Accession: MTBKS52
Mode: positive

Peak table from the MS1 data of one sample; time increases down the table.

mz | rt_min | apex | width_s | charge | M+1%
113.967 | 5.84 | 7.4e1 | 25 | - | -
112.019 | 5.84 | 2.4e1 | 4 | - | -
1213.647 | 5.84 | 2.4e1 | 6 | - | -
100.509 | 5.85 | 1.5e1 | 4 | - | -
121.034 | 5.89 | 4.3e1 | 4 | - | -
169.989 | 5.89 | 2.1e1 | 8 | - | -
171.150 | 5.89 | 1.5e1 | 3 | - | -
172.000 | 5.89 | 1.4e1 | 3 | - | -
186.963 | 5.90 | 3.9e1 | 6 | - | -
659.207 | 5.94 | 2.3e1 | 4 | - | -
311.135 | 5.94 | 1.8e1 | 3 | - | -
111.987 | 5.95 | 2.4e1 | 6 | - | -
114.973 | 5.95 | 1.3e1 | 6 | - | -
1310.134 | 5.96 | 2.6e1 | 4 | - | -
139.032 | 5.97 | 1.7e1 | 4 | - | -
130.972 | 5.99 | 7.4e1 | 5 | - | -
141.966 | 6.00 | 4.8e1 | 5 | - | -
100.510 | 6.00 | 1.5e1 | 5 | - | -
115.966 | 6.00 | 2.4e1 | 10 | - | -
128.955 | 6.03 | 6.3e1 | 6 | - | -
102.092 | 6.04 | 9.8e0 | 3 | - | -
469.128 | 6.05 | 8.4e1 | 3 | - | -
156.974 | 6.05 | 1.1e1 | 3 | - | -
172.000 | 6.05 | 1.9e1 | 3 | - | -
186.966 | 6.09 | 4.9e1 | 4 | - | -
172.005 | 6.11 | 1.7e1 | 5 | - | -
145.951 | 6.11 | 1.1e1 | 5 | - | -
128.957 | 6.11 | 6.7e1 | 8 | - | -
691.223 | 6.14 | 3.4e1 | 4 | - | -
110.027 | 6.14 | 1.6e1 | 8 | - | -
207.071 | 6.16 | 1.2e1 | 4 | - | -
817.198 | 6.16 | 1.7e1 | 5 | - | -
141.968 | 6.18 | 5.4e1 | 4 | - | -
113.967 | 6.22 | 7.7e1 | 19 | - | -
111.980 | 6.23 | 2.5e1 | 4 | - | -
169.988 | 6.23 | 2.2e1 | 4 | - | -
141.963 | 6.24 | 6.2e1 | 4 | - | -
114.970 | 6.24 | 1.5e1 | 6 | - | -
100.508 | 6.24 | 1.5e1 | 6 | - | -
143.968 | 6.24 | 1.2e1 | 5 | - | -
130.972 | 6.25 | 7.4e1 | 27 | - | -
114.073 | 6.26 | 7.7e0 | 4 | - | -
114.965 | 6.27 | 9.1e0 | 4 | - | -
433.260 | 6.27 | 6.1e0 | 4 | - | -
689.232 | 6.28 | 7.2e1 | 6 | - | -
141.967 | 6.28 | 5.3e1 | 4 | - | -
115.980 | 6.28 | 9.1e0 | 6 | - | -
689.219 | 6.29 | 7.4e1 | 7 | - | -
430.134 | 6.30 | 9.9e1 | 5 | - | -
100.515 | 6.31 | 1.1e1 | 7 | - | -
179.148 | 6.32 | 7.9e1 | 5 | - | -
161.137 | 6.32 | 5.3e1 | 5 | - | -
112.018 | 6.33 | 3.3e1 | 6 | - | -
377.236 | 6.33 | 1.1e1 | 3 | - | -
714.282 | 6.34 | 3.5e1 | 4 | - | -
141.964 | 6.37 | 4.7e1 | 5 | - | -
186.960 | 6.38 | 4.4e1 | 6 | - | -
114.074 | 6.38 | 1.0e1 | 5 | - | -
155.000 | 6.39 | 2.7e1 | 4 | - | -
112.961 | 6.43 | 1.6e1 | 4 | - | -
201.012 | 6.44 | 8.1e0 | 5 | - | -
128.956 | 6.44 | 7.1e1 | 16 | - | -
186.964 | 6.45 | 5.1e1 | 5 | - | -
729.214 | 6.47 | 5.2e1 | 5 | - | -
419.109 | 6.48 | 8.2e1 | 4 | - | -
112.019 | 6.48 | 3.2e1 | 7 | - | -
100.514 | 6.53 | 1.9e1 | 5 | - | -
1136.827 | 6.53 | 7.1e0 | 3 | - | -
141.966 | 6.54 | 6.8e1 | 7 | - | -
145.935 | 6.58 | 1.3e1 | 6 | - | -
114.074 | 6.59 | 1.0e1 | 3 | - | -
1310.472 | 6.60 | 8.1e0 | 4 | - | -
115.967 | 6.61 | 2.2e1 | 6 | - | -
159.971 | 6.61 | 1.5e1 | 5 | - | -
128.955 | 6.62 | 7.6e1 | 8 | - | -
675.232 | 6.62 | 6.5e0 | 4 | - | -
111.521 | 6.63 | 9.1e0 | 4 | - | -
130.971 | 6.66 | 8.6e1 | 18 | - | -
153.990 | 6.66 | 7.1e0 | 3 | - | -
159.975 | 6.67 | 1.4e1 | 5 | - | -
111.021 | 6.69 | 8.3e1 | 58 | - | -
100.506 | 6.71 | 1.9e1 | 6 | - | -
172.001 | 6.71 | 1.8e1 | 4 | - | -
112.018 | 6.73 | 3.6e1 | 11 | - | -
145.932 | 6.73 | 1.0e1 | 4 | - | -
111.981 | 6.74 | 2.5e1 | 5 | - | -
115.971 | 6.75 | 2.6e1 | 5 | - | -
111.518 | 6.75 | 9.1e0 | 4 | - | -
112.966 | 6.76 | 1.6e1 | 3 | - | -
169.986 | 6.80 | 2.7e1 | 5 | - | -
100.508 | 6.80 | 1.4e1 | 4 | - | -
145.951 | 6.83 | 8.9e0 | 5 | - | -
139.992 | 6.87 | 2.3e1 | 3 | - | -
111.520 | 6.88 | 1.2e1 | 4 | - | -
275.888 | 6.88 | 6.1e0 | 5 | - | -
128.955 | 6.88 | 7.9e1 | 21 | - | -
415.179 | 6.92 | 1.7e1 | 3 | - | -
449.105 | 6.93 | 8.4e0 | 6 | - | -
112.968 | 6.93 | 1.8e1 | 6 | - | -
1466.226 | 6.93 | 6.1e0 | 4 | - | -
465.247 | 6.93 | 4.6e0 | 5 | - | -
111.982 | 6.95 | 3.2e1 | 4 | - | -
139.992 | 6.95 | 1.7e1 | 3 | - | -
100.510 | 6.96 | 1.9e1 | 8 | - | -
145.933 | 6.98 | 1.1e1 | 5 | - | -
126.964 | 6.99 | 9.1e0 | 4 | - | -
130.973 | 7.00 | 7.8e1 | 9 | - | -
113.968 | 7.00 | 7.7e1 | 57 | - | -
599.316 | 7.01 | 5.5e1 | 5 | - | -
112.020 | 7.01 | 4.1e1 | 20 | - | -
110.019 | 7.02 | 2.4e1 | 6 | - | -
1469.540 | 7.02 | 1.0e1 | 7 | - | -
154.996 | 7.04 | 1.8e1 | 4 | - | -
839.246 | 7.04 | 1.3e1 | 6 | - | -
329.062 | 7.04 | 1.2e1 | 5 | - | -
141.968 | 7.06 | 5.9e1 | 4 | - | -
126.961 | 7.06 | 6.1e0 | 4 | - | -
112.964 | 7.07 | 2.5e1 | 5 | - | -
714.073 | 7.08 | 3.8e1 | 4 | 1 | 53
529.162 | 7.08 | 2.9e1 | 3 | - | -
143.966 | 7.08 | 1.9e1 | 7 | - | -
186.965 | 7.09 | 4.9e1 | 5 | - | -
910.160 | 7.09 | 1.2e1 | 5 | - | -
114.971 | 7.09 | 1.5e1 | 4 | - | -
155.003 | 7.10 | 1.6e1 | 2 | - | -
137.986 | 7.10 | 8.1e0 | 7 | - | -
117.967 | 7.11 | 8.4e0 | 3 | - | -
100.507 | 7.12 | 1.3e1 | 4 | - | -
360.285 | 7.13 | 7.7e1 | 7 | - | -
385.159 | 7.14 | 1.2e2 | 4 | - | -
311.229 | 7.14 | 5.7e1 | 6 | - | -
133.107 | 7.14 | 3.1e1 | 5 | - | -
171.110 | 7.15 | 2.9e1 | 3 | - | -
362.142 | 7.15 | 2.4e1 | 4 | - | -
115.972 | 7.15 | 1.8e1 | 4 | - | -
665.215 | 7.15 | 1.3e1 | 4 | - | -
723.370 | 7.15 | 1.2e1 | 3 | - | -
177.137 | 7.15 | 6.6e1 | 7 | - | -
387.158 | 7.15 | 4.9e1 | 8 | - | -
346.265 | 7.16 | 6.8e1 | 7 | - | -
681.430 | 7.16 | 3.5e1 | 5 | - | -
135.127 | 7.16 | 3.4e1 | 5 | - | -
367.191 | 7.17 | 6.3e1 | 5 | - | -
1092.548 | 7.17 | 3.9e1 | 5 | - | -
594.281 | 7.17 | 2.9e1 | 5 | - | -
125.102 | 7.17 | 1.4e1 | 4 | - | -
267.071 | 7.18 | 5.7e1 | 3 | - | -
557.166 | 7.18 | 5.0e1 | 4 | - | -
1464.320 | 7.18 | 1.6e1 | 4 | - | -
163.123 | 7.18 | 1.2e1 | 4 | - | -
361.274 | 7.20 | 1.6e1 | 5 | - | -
313.280 | 7.21 | 1.1e1 | 4 | - | -
143.962 | 7.22 | 1.1e1 | 4 | - | -
114.078 | 7.25 | 1.2e1 | 9 | - | -
117.961 | 7.25 | 1.2e1 | 5 | - | -
110.021 | 7.26 | 2.7e1 | 9 | - | -
113.018 | 7.26 | 1.0e1 | 5 | - | -
130.972 | 7.26 | 8.3e1 | 20 | - | -
266.090 | 7.26 | 8.1e0 | 3 | - | -
275.203 | 7.27 | 4.1e1 | 3 | - | -
1462.187 | 7.27 | 2.3e1 | 5 | - | -
141.966 | 7.28 | 6.4e1 | 7 | - | -
159.972 | 7.29 | 2.2e1 | 7 | - | -
111.522 | 7.29 | 1.3e1 | 5 | - | -
208.953 | 7.31 | 6.1e0 | 3 | - | -
154.995 | 7.31 | 1.9e1 | 5 | - | -
112.961 | 7.31 | 1.8e1 | 4 | - | -
139.997 | 7.32 | 2.3e1 | 4 | - | -
171.994 | 7.32 | 2.1e1 | 6 | - | -
113.017 | 7.32 | 1.1e1 | 6 | - | -
186.967 | 7.35 | 5.4e1 | 3 | - | -
100.511 | 7.36 | 1.9e1 | 10 | - | -
111.983 | 7.38 | 2.4e1 | 7 | - | -
226.185 | 7.39 | 2.2e1 | 7 | - | -
396.232 | 7.40 | 5.1e1 | 3 | - | -
112.961 | 7.40 | 1.6e1 | 3 | - | -
128.956 | 7.41 | 7.2e1 | 5 | - | -
112.016 | 7.41 | 5.1e1 | 17 | - | -
100.509 | 7.41 | 2.1e1 | 4 | - | -
111.518 | 7.41 | 1.3e1 | 2 | - | -
141.964 | 7.42 | 7.1e1 | 7 | - | -
149.953 | 7.42 | 7.5e0 | 4 | - | -
231.057 | 7.43 | 1.9e1 | 4 | - | -
401.188 | 7.44 | 4.5e1 | 4 | - | -
156.974 | 7.44 | 1.5e1 | 4 | - | -
110.019 | 7.45 | 2.8e1 | 8 | - | -
313.278 | 7.45 | 1.1e1 | 4 | - | -
115.968 | 7.46 | 3.5e1 | 8 | - | -
1463.616 | 7.46 | 1.1e1 | 4 | - | -
142.967 | 7.46 | 8.1e0 | 3 | - | -
165.993 | 7.47 | 1.0e1 | 9 | - | -
130.970 | 7.50 | 6.8e1 | 9 | - | -
111.021 | 7.51 | 9.9e1 | 56 | - | -
112.020 | 7.51 | 4.1e1 | 9 | - | -
111.986 | 7.51 | 2.4e1 | 4 | - | -
141.967 | 7.52 | 5.8e1 | 10 | - | -
147.125 | 7.52 | 5.1e1 | 7 | - | -
111.530 | 7.52 | 1.8e1 | 4 | - | -
123.118 | 7.52 | 1.0e1 | 3 | - | -
555.170 | 7.53 | 1.4e1 | 4 | - | -
613.313 | 7.54 | 5.1e1 | 5 | - | -
121.103 | 7.55 | 1.5e1 | 4 | - | -
105.068 | 7.55 | 7.2e0 | 4 | - | -
196.147 | 7.56 | 7.2e1 | 8 | - | -
171.106 | 7.56 | 3.3e1 | 3 | - | -
109.108 | 7.56 | 1.3e1 | 5 | - | -
725.427 | 7.57 | 1.6e1 | 6 | - | -
507.379 | 7.58 | 8.3e1 | 8 | - | -
1102.530 | 7.58 | 1.9e1 | 5 | - | -
387.177 | 7.59 | 1.1e2 | 5 | - | -
348.279 | 7.59 | 8.0e1 | 4 | - | -
481.324 | 7.59 | 2.7e1 | 5 | - | -
111.090 | 7.59 | 2.0e1 | 3 | - | -
1704.809 | 7.59 | 1.5e1 | 4 | - | -
727.438 | 7.59 | 1.3e1 | 6 | - | -
117.077 | 7.59 | 1.1e1 | 4 | - | -
369.202 | 7.59 | 5.4e1 | 6 | - | -
384.176 | 7.59 | 2.0e1 | 6 | - | -
447.248 | 7.59 | 1.3e1 | 5 | - | -
159.123 | 7.60 | 7.1e1 | 7 | - | -
712.415 | 7.60 | 6.1e1 | 6 | - | -
107.085 | 7.60 | 2.3e1 | 5 | - | -
805.356 | 7.60 | 9.1e0 | 3 | - | -
362.294 | 7.61 | 6.8e1 | 4 | - | -
167.152 | 7.61 | 3.4e1 | 3 | - | -
112.016 | 7.61 | 3.1e1 | 3 | - | -
110.025 | 7.61 | 2.0e1 | 7 | - | -
269.191 | 7.61 | 6.5e0 | 4 | - | -
720.412 | 7.62 | 5.0e1 | 5 | - | -
111.981 | 7.62 | 1.8e1 | 10 | - | -
114.979 | 7.62 | 1.0e1 | 4 | - | -
133.107 | 7.63 | 6.0e1 | 8 | - | -
257.224 | 7.64 | 1.7e1 | 4 | - | -
601.334 | 7.64 | 1.1e2 | 3 | - | -
135.121 | 7.64 | 6.9e1 | 7 | - | -
121.105 | 7.67 | 3.8e1 | 4 | - | -
154.994 | 7.67 | 1.7e1 | 3 | - | -
155.105 | 7.67 | 1.0e1 | 6 | - | -
180.154 | 7.68 | 9.4e1 | 8 | - | -
105.072 | 7.68 | 3.8e1 | 5 | - | -
524.269 | 7.68 | 2.1e1 | 6 | - | -
110.017 | 7.68 | 1.7e1 | 4 | - | -
113.098 | 7.69 | 9.1e0 | 4 | - | -
237.157 | 7.70 | 9.9e1 | 4 | - | -
487.242 | 7.70 | 5.0e1 | 3 | - | -
181.158 | 7.70 | 1.4e1 | 5 | - | -
749.309 | 7.71 | 5.0e1 | 5 | - | -
268.084 | 7.71 | 4.9e1 | 6 | - | -
119.090 | 7.72 | 5.5e1 | 4 | - | -
117.964 | 7.72 | 9.1e0 | 2 | - | -
121.107 | 7.73 | 2.4e1 | 3 | - | -
271.094 | 7.74 | 1.1e2 | 3 | - | -
115.972 | 7.74 | 1.9e1 | 7 | - | -
101.076 | 7.74 | 1.0e1 | 3 | - | -
113.012 | 7.75 | 8.9e0 | 5 | - | -
117.937 | 7.75 | 6.8e0 | 5 | - | -
111.986 | 7.75 | 2.6e1 | 5 | - | -
186.970 | 7.77 | 5.7e1 | 4 | - | -
567.312 | 7.77 | 8.1e0 | 4 | - | -
110.022 | 7.78 | 2.7e1 | 4 | - | -
114.972 | 7.79 | 1.3e1 | 7 | - | -
141.967 | 7.80 | 6.7e1 | 8 | - | -
160.972 | 7.80 | 7.1e0 | 4 | - | -
128.955 | 7.81 | 7.5e1 | 19 | - | -
186.964 | 7.81 | 5.7e1 | 4 | - | -
100.512 | 7.82 | 2.2e1 | 6 | - | -
351.221 | 7.82 | 1.2e1 | 4 | - | -
110.020 | 7.86 | 3.4e1 | 7 | - | -
115.965 | 7.86 | 2.1e1 | 7 | - | -
169.990 | 7.86 | 2.2e1 | 3 | - | -
112.966 | 7.86 | 1.9e1 | 5 | - | -
158.012 | 7.87 | 9.1e0 | 4 | - | -
100.013 | 7.87 | 7.1e0 | 4 | - | -
111.985 | 7.89 | 2.3e1 | 5 | - | -
172.004 | 7.89 | 1.7e1 | 8 | - | -
130.972 | 7.90 | 8.7e1 | 15 | - | -
641.273 | 7.90 | 2.3e1 | 5 | - | -
139.027 | 7.90 | 8.1e0 | 4 | - | -
642.235 | 7.91 | 1.3e1 | 5 | - | -
112.019 | 7.92 | 5.5e1 | 6 | - | -
531.302 | 7.92 | 9.0e1 | 8 | - | -
140.962 | 7.92 | 5.0e0 | 4 | - | -
301.262 | 7.93 | 1.1e2 | 10 | - | -
140.991 | 7.93 | 8.6e0 | 4 | - | -
636.226 | 7.94 | 3.5e1 | 4 | - | -
111.521 | 7.94 | 1.5e1 | 7 | - | -
293.224 | 7.94 | 9.8e0 | 4 | - | -
609.313 | 7.94 | 9.1e0 | 3 | - | -
445.320 | 7.94 | 8.1e0 | 4 | - | -
1708.148 | 7.94 | 5.7e0 | 4 | - | -
639.253 | 7.96 | 9.8e1 | 6 | - | -
115.970 | 7.96 | 2.6e1 | 5 | - | -
172.000 | 7.96 | 1.6e1 | 4 | - | -
141.964 | 7.97 | 7.0e1 | 9 | - | -
143.965 | 8.00 | 2.1e1 | 4 | - | -
149.959 | 8.00 | 8.5e0 | 4 | - | -
643.324 | 8.00 | 6.1e0 | 4 | - | -
110.017 | 8.01 | 2.5e1 | 5 | - | -
679.273 | 8.01 | 2.3e1 | 5 | - | -
153.012 | 8.01 | 5.1e0 | 7 | - | -
469.284 | 8.02 | 6.6e0 | 6 | - | -
125.977 | 8.02 | 6.1e0 | 4 | - | -
111.984 | 8.03 | 3.0e1 | 11 | - | -
100.509 | 8.03 | 2.3e1 | 9 | - | -
115.967 | 8.04 | 2.5e1 | 7 | - | -
114.972 | 8.04 | 1.7e1 | 4 | - | -
337.281 | 8.04 | 1.5e1 | 6 | - | -
128.953 | 8.05 | 6.4e1 | 5 | - | -
149.953 | 8.05 | 8.4e0 | 3 | - | -
112.017 | 8.06 | 5.7e1 | 14 | - | -
156.973 | 8.08 | 1.7e1 | 6 | - | -
100.008 | 8.08 | 8.1e0 | 4 | - | -
403.225 | 8.10 | 3.0e0 | 3 | - | -
1462.596 | 8.11 | 7.1e0 | 5 | - | -
111.519 | 8.14 | 1.4e1 | 9 | - | -
140.996 | 8.14 | 1.0e1 | 7 | - | -
143.001 | 8.14 | 5.6e0 | 5 | - | -
169.979 | 8.15 | 2.1e1 | 4 | - | -
184.996 | 8.16 | 2.3e1 | 4 | - | -
112.022 | 8.17 | 4.6e1 | 5 | - | -
127.969 | 8.17 | 5.1e0 | 5 | - | -
128.956 | 8.18 | 7.6e1 | 17 | - | -
569.154 | 8.18 | 1.0e1 | 4 | - | -
111.023 | 8.19 | 1.2e2 | 4 | - | -
141.963 | 8.20 | 7.6e1 | 9 | - | -
351.229 | 8.20 | 9.1e0 | 2 | - | -
139.989 | 8.21 | 3.9e1 | 7 | - | -
182.987 | 8.22 | 2.5e1 | 5 | - | -
186.965 | 8.24 | 6.1e1 | 7 | - | -
110.017 | 8.25 | 3.5e1 | 3 | - | -
275.898 | 8.25 | 5.1e0 | 6 | - | -
159.974 | 8.25 | 2.0e1 | 6 | - | -
155.002 | 8.26 | 2.4e1 | 4 | - | -
114.075 | 8.27 | 1.1e1 | 10 | - | -
229.210 | 8.27 | 9.6e0 | 4 | - | -
338.290 | 8.27 | 6.1e0 | 5 | - | -
112.020 | 8.29 | 5.1e1 | 3 | - | -
184.994 | 8.29 | 2.1e1 | 7 | - | -
186.966 | 8.30 | 6.0e1 | 4 | - | -
242.900 | 8.30 | 8.1e0 | 5 | - | -
113.967 | 8.30 | 9.1e1 | 49 | - | -
110.020 | 8.31 | 2.6e1 | 4 | - | -
100.509 | 8.32 | 2.3e1 | 5 | - | -
143.966 | 8.33 | 1.8e1 | 5 | - | -
117.950 | 8.33 | 1.4e1 | 4 | - | -
172.004 | 8.35 | 1.7e1 | 9 | - | -
149.036 | 8.35 | 5.1e0 | 3 | - | -
169.984 | 8.36 | 2.4e1 | 6 | - | -
181.130 | 8.36 | 1.6e1 | 5 | - | -
109.110 | 8.36 | 4.1e0 | 4 | - | -
130.972 | 8.37 | 8.7e1 | 24 | - | -
117.972 | 8.37 | 1.4e1 | 5 | - | -
112.019 | 8.39 | 5.3e1 | 3 | - | -
139.020 | 8.39 | 8.5e0 | 4 | - | -
140.989 | 8.40 | 1.1e1 | 5 | - | -
186.965 | 8.41 | 6.5e1 | 6 | - | -
171.995 | 8.41 | 1.7e1 | 7 | - | -
151.981 | 8.41 | 4.1e0 | 3 | - | -
141.965 | 8.41 | 7.0e1 | 12 | - | -
169.980 | 8.41 | 2.9e1 | 6 | - | -
112.963 | 8.41 | 2.2e1 | 5 | - | -
182.984 | 8.42 | 2.3e1 | 4 | - | -
127.971 | 8.42 | 1.1e1 | 2 | - | -
124.958 | 8.42 | 6.1e0 | 4 | - | -
126.964 | 8.43 | 9.1e0 | 6 | - | -
109.105 | 8.44 | 6.1e0 | 4 | - | -
149.135 | 8.44 | 5.7e0 | 4 | - | -
130.974 | 8.45 | 9.4e1 | 3 | - | -
149.959 | 8.45 | 1.2e1 | 4 | - | -
102.092 | 8.45 | 8.1e0 | 4 | - | -
102.508 | 8.45 | 4.1e0 | 4 | - | -
110.019 | 8.46 | 3.8e1 | 12 | - | -
254.930 | 8.46 | 3.9e0 | 6 | - | -
1461.558 | 8.46 | 1.9e1 | 5 | - | -
171.151 | 8.46 | 5.9e0 | 5 | - | -
565.310 | 8.47 | 9.1e0 | 5 | - | -
242.897 | 8.48 | 6.1e0 | 4 | - | -
465.250 | 8.49 | 1.0e1 | 7 | - | -
112.519 | 8.49 | 8.1e0 | 3 | - | -
147.981 | 8.49 | 7.1e0 | 4 | - | -
125.964 | 8.49 | 3.9e0 | 3 | - | -
139.995 | 8.50 | 2.8e1 | 8 | - | -
101.009 | 8.52 | 6.2e0 | 5 | - | -
155.989 | 8.52 | 6.1e0 | 3 | - | -
112.018 | 8.52 | 6.4e1 | 7 | - | -
186.961 | 8.53 | 7.1e1 | 4 | - | -
111.985 | 8.53 | 4.5e1 | 10 | - | -
115.970 | 8.53 | 3.0e1 | 14 | - | -
187.969 | 8.54 | 7.1e0 | 5 | - | -
159.975 | 8.55 | 1.5e1 | 7 | - | -
148.972 | 8.57 | 6.1e0 | 4 | - | -
213.886 | 8.59 | 7.1e0 | 3 | - | -
113.968 | 8.60 | 7.7e1 | 5 | - | -
130.972 | 8.60 | 7.5e1 | 15 | - | -
100.513 | 8.60 | 2.6e1 | 5 | - | -
156.979 | 8.60 | 1.6e1 | 4 | - | -
172.971 | 8.60 | 7.9e0 | 5 | - | -
131.985 | 8.61 | 4.7e0 | 5 | - | -
128.956 | 8.62 | 7.9e1 | 31 | - | -
186.968 | 8.62 | 6.0e1 | 5 | - | -
